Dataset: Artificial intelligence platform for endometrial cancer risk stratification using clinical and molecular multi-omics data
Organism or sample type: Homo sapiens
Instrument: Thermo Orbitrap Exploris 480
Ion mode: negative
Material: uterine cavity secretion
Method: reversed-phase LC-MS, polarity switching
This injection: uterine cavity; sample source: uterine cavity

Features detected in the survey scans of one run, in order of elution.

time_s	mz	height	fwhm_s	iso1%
592	868.607	1.0e6	5	47
592	325.311	4.8e5	4	-
592	551.208	4.6e5	3	-
592	587.346	4.5e5	5	-
592	141.003	9.3e5	84	-
592	393.312	7.9e5	3	-
592	1068.856	5.6e5	5	75
592	295.264	4.7e5	3	-
593	761.524	4.4e5	5	-
593	695.465	3.8e5	7	-
593	361.311	2.4e6	3	33
593	709.481	1.5e6	9	42
593	577.374	1.4e6	3	-
593	1042.840	9.5e5	8	60
593	805.572	8.4e5	7	48
593	253.217	7.5e5	43	-
593	389.309	6.1e5	5	-
593	728.559	5.0e5	7	-
594	311.295	3.8e6	4	16
594	463.288	9.5e5	5	41
594	784.513	6.7e5	18	-
594	547.436	4.9e5	5	50
594	545.288	4.3e5	4	-
595	387.327	2.8e6	3	23
595	196.855	8.9e5	4	-
595	102.932	3.8e6	15	-
595	492.309	2.7e6	5	34
596	256.236	3.8e6	22	-
596	437.363	2.4e6	4	22
596	477.208	2.0e6	5	32
596	227.202	1.7e6	54	-
596	1136.860	6.0e5	4	52
596	768.519	3.7e5	9	-
597	156.981	3.3e6	97	-
597	117.936	8.1e5	73	-
597	758.496	5.6e5	15	48
597	579.498	5.6e5	21	-
597	91.286	5.5e5	11	-
597	744.554	3.6e6	12	54
597	96.960	3.2e6	7	-
